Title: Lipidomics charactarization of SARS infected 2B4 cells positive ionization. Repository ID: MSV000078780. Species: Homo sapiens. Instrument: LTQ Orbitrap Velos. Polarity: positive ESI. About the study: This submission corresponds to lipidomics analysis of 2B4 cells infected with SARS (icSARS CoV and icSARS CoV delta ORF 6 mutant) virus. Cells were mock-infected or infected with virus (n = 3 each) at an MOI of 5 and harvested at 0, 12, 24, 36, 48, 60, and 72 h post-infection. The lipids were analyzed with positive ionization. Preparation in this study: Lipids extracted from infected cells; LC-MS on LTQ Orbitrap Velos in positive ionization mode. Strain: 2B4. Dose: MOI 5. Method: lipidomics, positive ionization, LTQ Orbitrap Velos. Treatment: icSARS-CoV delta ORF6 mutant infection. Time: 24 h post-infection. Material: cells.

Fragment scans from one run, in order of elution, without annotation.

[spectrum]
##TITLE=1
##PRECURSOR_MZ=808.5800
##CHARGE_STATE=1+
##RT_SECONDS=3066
ProductMz, rel_int
184.0078, 100
537.5767, 5
625.5605, 12
628.6428, 15
639.5992, 6
646.6746, 7
667.6058, 11
748.6127, 5
749.5435, 63

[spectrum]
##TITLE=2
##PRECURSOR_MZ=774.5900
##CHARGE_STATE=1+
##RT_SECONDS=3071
ProductMz, rel_int
184.0213, 100
184.9572, 10
385.2755, 5
390.2879, 12
633.6238, 21
731.5720, 17

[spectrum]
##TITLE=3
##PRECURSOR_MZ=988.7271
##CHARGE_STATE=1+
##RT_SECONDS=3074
ProductMz, rel_int
280.1537, 12
538.6649, 16
577.7292, 18
605.7498, 17
628.5734, 23
635.6064, 11
646.6945, 36
664.8555, 20
666.6975, 15
689.6492, 40
731.7944, 30
745.6340, 12
756.5443, 11
808.8137, 17
824.5415, 14
841.5967, 14
859.5682, 13
912.9222, 16
953.7346, 12
970.7944, 100
971.7523, 19
980.7180, 11

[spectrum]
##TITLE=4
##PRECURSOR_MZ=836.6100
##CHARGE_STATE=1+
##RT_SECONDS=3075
ProductMz, rel_int
184.0205, 62
651.5908, 100
653.5682, 6
776.6501, 13
777.6081, 40

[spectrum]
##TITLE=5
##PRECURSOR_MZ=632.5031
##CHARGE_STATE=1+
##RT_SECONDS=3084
ProductMz, rel_int
264.2564, 12
265.2591, 28
266.2864, 8
267.3197, 8
291.3115, 12
293.2804, 22
294.2935, 7
341.3249, 19
342.3165, 13
347.2890, 25
348.3918, 7
349.3233, 9
447.1958, 34
502.2109, 8
503.2959, 100
557.6332, 12
559.2505, 37
577.4406, 14
597.4623, 11
613.6522, 17
614.6976, 42
615.5105, 54

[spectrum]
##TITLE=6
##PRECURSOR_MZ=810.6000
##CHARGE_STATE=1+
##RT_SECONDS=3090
ProductMz, rel_int
184.0134, 98
184.9682, 4
625.5561, 6
627.5865, 19
669.6821, 4
750.5796, 15
751.5828, 100

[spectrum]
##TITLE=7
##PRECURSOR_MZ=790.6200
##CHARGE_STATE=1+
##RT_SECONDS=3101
ProductMz, rel_int
184.0417, 100
185.0072, 22
186.0064, 6
605.6016, 40
649.5497, 12
747.5696, 5

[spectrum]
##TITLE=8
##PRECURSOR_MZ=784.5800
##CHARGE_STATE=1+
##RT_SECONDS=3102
ProductMz, rel_int
184.0169, 100
184.9870, 4
600.5756, 7
601.5843, 7
643.6406, 18
724.5880, 55
725.5615, 56

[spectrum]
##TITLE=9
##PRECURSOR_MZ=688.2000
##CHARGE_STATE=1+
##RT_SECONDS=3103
ProductMz, rel_int
340.9999, 6
342.0116, 6
343.0213, 16
344.0114, 7
345.0376, 8
355.0586, 6
356.0529, 6
357.0513, 22
358.0596, 10
359.0990, 9
429.0974, 17
430.1206, 24
431.1043, 100
432.0966, 58
433.0835, 85
671.4843, 4

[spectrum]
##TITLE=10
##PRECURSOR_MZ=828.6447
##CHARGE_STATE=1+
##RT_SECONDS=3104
ProductMz, rel_int
184.0166, 100
184.9082, 4
628.6039, 4
629.6092, 25
643.6877, 5
666.7160, 4
768.5731, 5
769.5563, 12
785.7067, 4

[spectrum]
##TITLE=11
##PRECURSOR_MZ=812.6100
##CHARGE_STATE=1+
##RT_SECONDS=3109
ProductMz, rel_int
184.0008, 83
184.9641, 7
627.5672, 100
628.5294, 7
725.5596, 4
752.5762, 34
753.5579, 19

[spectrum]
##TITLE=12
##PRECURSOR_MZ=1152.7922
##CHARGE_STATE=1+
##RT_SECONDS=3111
ProductMz, rel_int
648.7124, 18
666.6819, 100
828.8195, 15
990.7318, 19
1134.9740, 8

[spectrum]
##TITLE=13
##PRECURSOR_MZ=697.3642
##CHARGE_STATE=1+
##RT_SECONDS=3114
ProductMz, rel_int
305.3003, 18
323.2975, 100
340.0179, 21
641.5332, 9
680.2829, 73

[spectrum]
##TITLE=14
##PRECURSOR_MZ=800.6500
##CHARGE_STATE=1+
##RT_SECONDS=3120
ProductMz, rel_int
184.0254, 100
184.9924, 10
659.6339, 13
741.5230, 6
757.5691, 16

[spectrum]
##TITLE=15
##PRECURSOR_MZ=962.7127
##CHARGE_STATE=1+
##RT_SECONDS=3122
ProductMz, rel_int
309.3061, 13
311.3042, 32
520.3330, 9
522.9585, 11
577.6584, 23
605.6340, 9
611.8040, 9
615.8255, 15
663.9363, 14
689.7305, 16
691.8451, 12
824.5809, 12
826.6700, 100
889.6464, 17
903.4617, 17
921.9372, 11
926.2549, 12
927.7219, 13
942.5771, 10
944.9111, 91
945.8241, 84
949.7615, 17

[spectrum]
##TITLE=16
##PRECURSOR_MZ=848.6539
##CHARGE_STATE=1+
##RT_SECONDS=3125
ProductMz, rel_int
184.0402, 100
526.3949, 5
549.6520, 9
575.5928, 7
577.5618, 10
663.6998, 12
707.6693, 99
747.6251, 5
788.6721, 34
789.6207, 17

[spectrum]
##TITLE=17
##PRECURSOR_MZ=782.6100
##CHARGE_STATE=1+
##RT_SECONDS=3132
ProductMz, rel_int
146.9817, 11
184.0732, 100
389.3050, 9
390.3080, 18
391.3112, 12
393.2955, 5
577.5186, 4
599.5009, 8

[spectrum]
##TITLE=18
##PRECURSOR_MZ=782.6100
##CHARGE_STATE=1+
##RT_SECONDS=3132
ProductMz, rel_int
184.0560, 30
389.3420, 23
390.3287, 43
391.3379, 26
392.3186, 74
393.3088, 100
394.3111, 47
599.5585, 14
641.6405, 19
723.5408, 68
763.6535, 10
764.6445, 24

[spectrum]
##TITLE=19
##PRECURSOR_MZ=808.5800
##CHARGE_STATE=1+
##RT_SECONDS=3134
ProductMz, rel_int
184.0222, 100
418.3209, 5
419.3195, 8
420.3206, 4
537.5465, 6
625.5703, 16
628.6723, 9
639.6191, 14
667.6547, 19
749.5701, 77
790.6937, 5

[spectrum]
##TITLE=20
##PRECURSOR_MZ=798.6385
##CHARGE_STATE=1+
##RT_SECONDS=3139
ProductMz, rel_int
184.0297, 100
657.6457, 53
738.6031, 9
739.5479, 15

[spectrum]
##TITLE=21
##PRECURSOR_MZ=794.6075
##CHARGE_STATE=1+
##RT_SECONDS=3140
ProductMz, rel_int
184.0091, 57
614.6257, 8
639.6086, 8
653.5683, 60
735.5646, 100

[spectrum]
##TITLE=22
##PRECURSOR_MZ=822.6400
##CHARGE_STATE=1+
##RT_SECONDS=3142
ProductMz, rel_int
184.0275, 100
184.9209, 5
549.5046, 5
551.5374, 7
681.6414, 77
762.5984, 8
763.6313, 28

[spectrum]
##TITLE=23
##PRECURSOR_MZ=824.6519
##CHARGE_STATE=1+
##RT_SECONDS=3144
ProductMz, rel_int
184.0209, 100
184.8751, 4
683.6671, 23
764.6702, 5
765.6196, 13
824.6412, 8

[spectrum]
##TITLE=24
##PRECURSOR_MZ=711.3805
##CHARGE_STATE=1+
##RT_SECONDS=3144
ProductMz, rel_int
319.2822, 22
337.3057, 100
339.9644, 21
655.5026, 10
694.2990, 60

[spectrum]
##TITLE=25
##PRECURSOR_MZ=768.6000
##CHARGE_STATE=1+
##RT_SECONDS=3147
ProductMz, rel_int
184.0303, 22
627.5759, 100
709.5712, 17
725.5728, 4

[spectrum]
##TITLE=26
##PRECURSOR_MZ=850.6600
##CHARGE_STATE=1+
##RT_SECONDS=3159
ProductMz, rel_int
184.0298, 100
184.9902, 7
577.5598, 7
651.6026, 6
709.6500, 12
791.6970, 4

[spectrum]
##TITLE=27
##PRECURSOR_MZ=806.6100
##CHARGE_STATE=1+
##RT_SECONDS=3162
ProductMz, rel_int
184.0269, 20
361.2673, 5
385.2830, 9
386.2892, 14
387.2933, 9
392.2861, 100
392.8979, 4
415.3442, 57
418.3248, 12
420.3358, 33
421.3373, 48
422.3437, 22
446.3540, 31
665.6461, 15
747.5522, 6
787.6731, 7
788.6641, 32

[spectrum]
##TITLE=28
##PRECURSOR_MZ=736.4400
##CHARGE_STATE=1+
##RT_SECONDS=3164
ProductMz, rel_int
184.0191, 100
185.0031, 25
186.0663, 7
294.2554, 8
321.9608, 13
322.9861, 5
361.3560, 9
362.3581, 23
379.3876, 21
380.3730, 72
589.5703, 8
611.6011, 9
612.5825, 10
719.3083, 41

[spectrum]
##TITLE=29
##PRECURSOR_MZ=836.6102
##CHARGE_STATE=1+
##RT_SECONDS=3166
ProductMz, rel_int
184.0159, 50
651.5954, 100
653.6065, 6
695.6318, 79
776.6762, 23
777.6292, 31

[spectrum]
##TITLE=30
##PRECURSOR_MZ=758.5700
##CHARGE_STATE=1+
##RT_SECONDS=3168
ProductMz, rel_int
184.0065, 100
390.2771, 7
391.2802, 12
392.2725, 6
418.3236, 4
419.3176, 6
420.3167, 5
596.6371, 5
617.5841, 12
740.6420, 5

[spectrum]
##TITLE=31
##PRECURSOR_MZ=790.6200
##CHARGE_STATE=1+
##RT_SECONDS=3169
ProductMz, rel_int
184.0207, 35
185.0296, 7
605.6120, 100
649.5838, 13
731.6274, 4

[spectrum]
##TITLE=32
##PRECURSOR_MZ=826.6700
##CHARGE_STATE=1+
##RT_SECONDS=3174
ProductMz, rel_int
183.9980, 86
185.0294, 11
627.5879, 100
685.6298, 30
703.7105, 4
766.6420, 11
767.5767, 22
783.5920, 38
784.5793, 8
808.6543, 24

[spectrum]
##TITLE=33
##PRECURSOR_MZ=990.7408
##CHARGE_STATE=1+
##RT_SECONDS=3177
ProductMz, rel_int
441.5320, 5
605.5921, 5
666.7823, 100
691.9427, 5
719.6161, 6
788.1898, 4
811.6281, 6
828.8423, 23
845.1652, 5
854.7604, 5
895.8196, 7
930.8424, 6
931.6008, 6
972.8168, 47
973.8278, 21

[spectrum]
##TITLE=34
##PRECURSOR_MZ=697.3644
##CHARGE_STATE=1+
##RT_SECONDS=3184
ProductMz, rel_int
305.3119, 15
311.3138, 8
323.3120, 100
340.0285, 21
573.5999, 8
585.4936, 11
641.5308, 96
679.7699, 25
680.4099, 59

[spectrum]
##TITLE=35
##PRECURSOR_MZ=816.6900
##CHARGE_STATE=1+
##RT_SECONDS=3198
ProductMz, rel_int
184.0162, 100
185.0138, 19
186.0192, 10
631.6280, 5
757.5494, 8
797.7326, 11
798.7266, 13

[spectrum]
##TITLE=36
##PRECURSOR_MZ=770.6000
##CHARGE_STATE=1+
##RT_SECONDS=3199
ProductMz, rel_int
184.0340, 41
629.6040, 49
711.5826, 100
753.5117, 7

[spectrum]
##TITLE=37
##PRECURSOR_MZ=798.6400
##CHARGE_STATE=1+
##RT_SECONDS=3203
ProductMz, rel_int
184.0273, 100
185.0049, 5
657.6414, 83
737.6141, 6
738.6202, 65
739.6035, 61
755.5613, 6

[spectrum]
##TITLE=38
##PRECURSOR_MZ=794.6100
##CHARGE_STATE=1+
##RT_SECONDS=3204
ProductMz, rel_int
184.0125, 97
184.8525, 4
378.2482, 11
389.2603, 5
406.2888, 15
417.3241, 5
523.5742, 5
639.6379, 4
653.5872, 100
735.5834, 49
776.5735, 6

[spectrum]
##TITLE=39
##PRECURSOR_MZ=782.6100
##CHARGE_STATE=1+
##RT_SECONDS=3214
ProductMz, rel_int
184.0373, 26
264.2572, 5
361.2957, 10
362.2857, 14
363.2929, 7
390.3083, 18
392.3042, 6
393.3394, 11
420.3358, 44
421.3458, 65
422.3563, 31
446.3604, 11
590.6435, 5
599.5643, 12
602.6423, 100
604.6463, 9
620.6588, 43
641.6368, 43
723.5678, 67
763.6464, 9
764.6521, 20

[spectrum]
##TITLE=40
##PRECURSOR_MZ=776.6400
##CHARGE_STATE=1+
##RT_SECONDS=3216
ProductMz, rel_int
184.0264, 100
185.0164, 25
185.9971, 7
385.2630, 14
390.2746, 5
392.2790, 32
652.6474, 35
758.6142, 7

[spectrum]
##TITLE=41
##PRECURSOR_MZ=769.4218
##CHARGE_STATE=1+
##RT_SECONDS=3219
ProductMz, rel_int
184.0171, 68
184.9527, 6
392.2978, 8
395.3776, 45
627.6187, 28
628.5752, 100
709.5592, 39
710.5571, 19
725.5551, 8
726.5475, 5
752.3618, 71

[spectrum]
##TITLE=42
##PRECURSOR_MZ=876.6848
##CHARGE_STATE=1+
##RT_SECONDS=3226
ProductMz, rel_int
184.0195, 100
577.5513, 38
603.5848, 18
605.7150, 5
691.7615, 14
693.6940, 5
733.6818, 4
734.7221, 9
735.6979, 92
745.6344, 4
858.6633, 4
859.8101, 8

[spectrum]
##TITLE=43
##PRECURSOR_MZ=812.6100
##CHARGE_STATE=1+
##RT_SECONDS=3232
ProductMz, rel_int
184.0314, 100
185.0220, 8
627.5901, 98
628.5548, 6
671.6488, 16
725.6334, 4
752.6047, 36
753.5944, 39
794.7520, 5

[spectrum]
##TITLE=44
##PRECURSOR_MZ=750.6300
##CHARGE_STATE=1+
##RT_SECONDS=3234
ProductMz, rel_int
184.0440, 100
185.0324, 30
186.0022, 12
359.3045, 4
361.2722, 9
364.2588, 52
387.3121, 27
390.3082, 41
392.2960, 18
609.6473, 7
626.7409, 4
732.6033, 16

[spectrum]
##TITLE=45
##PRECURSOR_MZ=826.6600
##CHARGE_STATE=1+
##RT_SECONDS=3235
ProductMz, rel_int
184.0175, 100
184.9755, 12
627.5687, 49
685.6382, 7
767.5674, 10
808.6835, 4

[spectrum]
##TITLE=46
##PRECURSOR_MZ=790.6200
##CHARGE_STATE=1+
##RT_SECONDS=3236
ProductMz, rel_int
184.0377, 37
185.0266, 9
605.5873, 100
606.1996, 4
649.6053, 11
731.6078, 4

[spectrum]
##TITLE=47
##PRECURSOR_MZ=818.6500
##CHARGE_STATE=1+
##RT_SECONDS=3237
ProductMz, rel_int
184.0047, 100
184.9827, 17
186.0833, 5
633.6018, 12
677.6110, 6
759.5732, 16

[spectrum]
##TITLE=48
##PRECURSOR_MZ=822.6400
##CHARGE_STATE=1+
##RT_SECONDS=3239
ProductMz, rel_int
184.0262, 100
185.0262, 4
523.5287, 6
549.6083, 15
551.5357, 15
577.5783, 4
637.6616, 5
639.5363, 5
681.6298, 87
762.7490, 8
763.6147, 76
764.5910, 5
779.6193, 17

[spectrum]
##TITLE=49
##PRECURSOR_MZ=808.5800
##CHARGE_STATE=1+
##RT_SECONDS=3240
ProductMz, rel_int
184.0099, 49
387.2933, 9
388.2967, 15
389.3576, 8
390.2832, 4
420.3420, 29
421.3349, 41
422.3311, 19
446.4281, 4
447.3614, 5
537.5302, 5
616.6492, 6
625.5858, 9
628.6434, 100
630.6237, 10
646.6533, 44
667.6546, 54
749.5621, 42
789.6816, 6
790.6764, 14

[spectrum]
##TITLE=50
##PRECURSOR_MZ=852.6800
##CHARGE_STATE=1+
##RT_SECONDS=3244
ProductMz, rel_int
184.0120, 100
184.9776, 15
551.6071, 6
579.6268, 11
653.5623, 10
711.7458, 9
721.4053, 4
770.6547, 13
792.5999, 11
793.6995, 20
834.7435, 8
835.5637, 14

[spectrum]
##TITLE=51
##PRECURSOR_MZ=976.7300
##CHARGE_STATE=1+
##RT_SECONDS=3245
ProductMz, rel_int
309.3112, 21
538.7358, 11
563.5667, 8
599.5345, 12
634.6404, 29
650.6094, 8
651.7560, 57
652.7343, 100
675.6051, 9
677.9393, 9
689.5379, 10
804.8545, 11
822.3817, 16
826.0803, 21
836.7578, 15
840.8204, 94
846.1315, 9
858.5627, 10
893.3671, 10
942.0236, 12
943.0903, 15
958.9042, 85

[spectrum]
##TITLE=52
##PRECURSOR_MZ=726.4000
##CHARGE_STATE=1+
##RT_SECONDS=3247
ProductMz, rel_int
333.3676, 11
334.3509, 23
340.0015, 22
340.9843, 6
351.3631, 32
352.3776, 100
362.3450, 4
363.3428, 10
364.2758, 26
365.2908, 10
366.2657, 4
390.3060, 5
585.6614, 7
666.5307, 7
667.5549, 4
683.6183, 7
708.7777, 19
709.4296, 57

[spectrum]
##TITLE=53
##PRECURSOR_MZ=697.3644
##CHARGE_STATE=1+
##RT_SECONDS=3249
ProductMz, rel_int
311.3004, 12
323.3073, 100
340.0264, 22
529.3945, 5
573.5893, 10
599.5803, 5
641.6086, 38
678.6920, 4
679.7349, 36
680.4130, 57

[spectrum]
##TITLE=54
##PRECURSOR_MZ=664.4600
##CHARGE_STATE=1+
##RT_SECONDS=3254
ProductMz, rel_int
552.3896, 17
607.4766, 13
608.4390, 100
609.1481, 5

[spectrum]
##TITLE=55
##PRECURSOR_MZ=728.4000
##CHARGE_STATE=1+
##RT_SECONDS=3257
ProductMz, rel_int
333.3140, 6
334.3836, 23
335.3239, 7
336.3098, 5
337.2839, 12
339.3093, 16
340.0428, 5
341.1074, 5
342.0820, 21
351.3603, 33
352.3688, 100
354.3871, 22
364.2968, 6
365.3541, 4
390.2895, 75
392.3691, 42
565.6409, 4
587.6665, 5
669.6033, 16
685.6983, 13
710.5615, 26
711.4279, 82

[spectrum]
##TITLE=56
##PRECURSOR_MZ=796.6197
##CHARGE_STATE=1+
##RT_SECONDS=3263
ProductMz, rel_int
184.0190, 100
184.9881, 6
523.5258, 4
613.6040, 5
655.6030, 73
736.6313, 10
737.6036, 98
753.5898, 12

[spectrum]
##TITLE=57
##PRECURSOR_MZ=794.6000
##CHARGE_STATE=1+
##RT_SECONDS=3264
ProductMz, rel_int
184.0215, 100
264.2300, 11
265.2378, 6
389.3096, 9
406.3155, 23
612.6863, 5
613.6632, 24
614.6595, 13
631.6637, 7
653.5954, 81
735.5761, 36
776.7628, 6

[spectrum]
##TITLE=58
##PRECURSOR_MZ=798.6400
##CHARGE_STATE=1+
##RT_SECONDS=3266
ProductMz, rel_int
184.0652, 100
185.0246, 6
459.3080, 8
460.2953, 9
613.6678, 8
657.6673, 75
738.6716, 30
739.6220, 50
755.6075, 21
780.6641, 5
798.6480, 7

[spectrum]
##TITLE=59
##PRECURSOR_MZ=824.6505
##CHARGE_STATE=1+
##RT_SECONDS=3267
ProductMz, rel_int
184.0301, 100
551.5301, 7
683.6503, 23
764.6881, 8
765.6073, 10
807.2324, 5

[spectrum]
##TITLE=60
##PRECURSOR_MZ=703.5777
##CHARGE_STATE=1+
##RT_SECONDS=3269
ProductMz, rel_int
184.0212, 100
339.2689, 12
340.2926, 13
364.2693, 46
365.2575, 38
685.6072, 26

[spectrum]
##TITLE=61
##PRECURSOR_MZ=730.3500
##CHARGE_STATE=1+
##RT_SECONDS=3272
ProductMz, rel_int
95.0854, 4
184.0733, 26
294.3147, 11
339.2890, 100
367.3200, 11
392.2922, 20
730.3518, 9

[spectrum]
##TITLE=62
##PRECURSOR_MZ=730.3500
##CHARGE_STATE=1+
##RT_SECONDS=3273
ProductMz, rel_int
339.3131, 25
364.2708, 10
392.3286, 100
712.6061, 14

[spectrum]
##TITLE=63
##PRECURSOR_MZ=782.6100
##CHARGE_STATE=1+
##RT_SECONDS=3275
ProductMz, rel_int
146.9816, 16
184.0731, 100
264.2680, 5
391.3203, 10
577.5189, 7
599.5007, 10
